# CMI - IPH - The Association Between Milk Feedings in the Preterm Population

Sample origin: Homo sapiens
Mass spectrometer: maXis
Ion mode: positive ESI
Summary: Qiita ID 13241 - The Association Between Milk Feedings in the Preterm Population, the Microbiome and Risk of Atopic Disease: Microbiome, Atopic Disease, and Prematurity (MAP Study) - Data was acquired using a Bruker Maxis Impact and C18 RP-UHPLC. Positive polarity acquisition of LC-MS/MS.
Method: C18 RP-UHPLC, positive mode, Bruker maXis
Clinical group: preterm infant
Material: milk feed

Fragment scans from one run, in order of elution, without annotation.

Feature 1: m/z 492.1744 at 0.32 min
{"mzs": [102.054, 104.053, 105.055, 130.049, 130.086, 133.031, 134.034, 135.028, 147.112, 148.060, 150.057, 151.060, 152.054, 365.106],
 "intensities": [6, 37, 3, 5, 2, 57, 4, 2, 2, 10, 100, 7, 6, 4]}

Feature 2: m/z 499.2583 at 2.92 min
{"mzs": [70.065, 110.071, 155.092, 181.097, 191.081, 217.117, 218.120, 266.124, 314.170, 315.173, 318.156, 346.151, 347.154, 363.177, 364.181, 446.213, 474.209, 475.211],
 "intensities": [14, 21, 12, 13, 21, 89, 10, 16, 57, 12, 10, 53, 12, 49, 11, 30, 100, 31]}

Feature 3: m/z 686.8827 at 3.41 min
{"mzs": [110.071, 119.081, 183.148, 195.075, 202.118, 205.118, 211.143, 212.103, 230.113, 252.109, 282.180, 365.205, 413.733, 415.253, 448.233, 519.267, 572.329, 572.829],
 "intensities": [25, 69, 62, 34, 13, 16, 39, 12, 100, 26, 40, 32, 22, 13, 23, 13, 19, 13]}

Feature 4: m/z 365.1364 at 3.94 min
{"mzs": [83.062, 91.056, 93.044, 110.071, 111.074, 131.000, 137.059, 147.117, 148.115, 156.076, 165.125, 302.186, 303.192, 304.198, 348.191],
 "intensities": [4, 3, 5, 100, 4, 4, 4, 4, 3, 48, 6, 17, 10, 3, 10]}

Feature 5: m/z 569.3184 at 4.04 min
{"mzs": [98.060, 104.108, 116.072, 183.148, 184.075, 211.148, 216.123, 217.126, 229.152, 279.118, 313.171, 323.145, 326.206, 337.101, 341.172, 412.205],
 "intensities": [7, 7, 7, 6, 32, 9, 100, 9, 20, 5, 9, 4, 24, 9, 13, 5]}

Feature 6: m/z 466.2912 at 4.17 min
{"mzs": [110.071, 131.001, 156.076, 157.079, 193.123, 302.187, 420.284, 421.290, 422.294, 466.290],
 "intensities": [53, 7, 21, 5, 7, 8, 35, 9, 7, 100]}

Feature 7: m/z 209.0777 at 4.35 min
{"mzs": [70.066, 98.060, 109.008, 122.005, 124.021, 135.013, 136.020, 138.128, 138.968, 154.074, 161.031, 165.977, 167.993, 168.996, 194.009],
 "intensities": [3, 3, 4, 6, 6, 14, 17, 7, 3, 4, 3, 24, 100, 4, 20]}

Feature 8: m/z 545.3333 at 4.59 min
{"mzs": [123.042, 157.018, 193.078, 209.076, 211.133, 235.119, 236.121, 527.320, 545.333],
 "intensities": [3, 2, 3, 2, 4, 41, 4, 5, 100]}

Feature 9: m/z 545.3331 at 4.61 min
{"mzs": [114.096, 137.057, 139.007, 209.076, 235.120, 267.116, 337.098, 527.319, 545.334],
 "intensities": [5, 11, 6, 8, 58, 7, 7, 6, 100]}

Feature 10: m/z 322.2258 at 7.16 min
{"mzs": [85.101, 95.086, 98.975, 109.100, 112.027, 112.991, 116.986, 121.033, 131.001, 149.012, 167.021, 223.049, 267.161, 268.166, 285.173, 286.177, 303.183, 304.188],
 "intensities": [5, 4, 4, 5, 11, 4, 3, 4, 49, 32, 12, 18, 32, 3, 35, 8, 100, 11]}

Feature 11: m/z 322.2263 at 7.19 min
{"mzs": [95.088, 98.976, 99.020, 109.101, 112.028, 112.991, 116.986, 131.001, 149.011, 167.022, 211.204, 223.048, 267.163, 268.168, 285.174, 303.185, 304.185],
 "intensities": [7, 5, 8, 9, 21, 10, 6, 62, 44, 16, 6, 29, 27, 5, 37, 100, 14]}

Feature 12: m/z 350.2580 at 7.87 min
{"mzs": [95.085, 98.974, 109.102, 112.029, 112.990, 121.033, 131.001, 149.011, 167.023, 223.048, 231.143, 295.194, 296.201, 313.204, 313.275, 314.207, 331.216, 332.222],
 "intensities": [7, 5, 8, 20, 7, 6, 55, 30, 15, 35, 7, 33, 6, 53, 11, 6, 100, 15]}

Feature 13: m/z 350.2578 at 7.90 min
{"mzs": [71.086, 95.084, 112.029, 112.992, 123.079, 131.001, 134.995, 149.012, 167.022, 223.047, 231.145, 295.193, 296.199, 313.207, 313.274, 314.209, 331.216, 332.218],
 "intensities": [5, 5, 9, 5, 7, 48, 5, 36, 18, 20, 7, 38, 4, 42, 5, 9, 100, 18]}

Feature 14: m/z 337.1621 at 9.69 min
{"mzs": [83.086, 95.086, 111.079, 121.062, 121.101, 123.041, 123.079, 123.117, 142.123, 169.088, 193.082, 209.076, 223.093, 249.144, 277.141, 279.154, 284.293, 337.164],
 "intensities": [100, 75, 44, 52, 43, 55, 50, 47, 41, 50, 65, 89, 43, 41, 100, 56, 97, 86]}

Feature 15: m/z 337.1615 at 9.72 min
{"mzs": [83.085, 95.085, 97.063, 109.100, 121.062, 121.101, 123.080, 149.056, 151.148, 179.141, 181.081, 193.082, 209.075, 235.130, 277.142, 279.159, 335.150, 335.177],
 "intensities": [93, 76, 53, 51, 57, 50, 100, 48, 58, 52, 75, 91, 66, 50, 55, 65, 53, 65]}

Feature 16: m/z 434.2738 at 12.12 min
{"mzs": [74.097, 90.977, 158.964, 162.998, 177.012, 184.888, 197.077, 209.079, 267.044, 347.098, 365.104, 366.108, 367.108, 431.350],
 "intensities": [28, 5, 6, 3, 3, 13, 3, 4, 6, 3, 100, 11, 3, 3]}
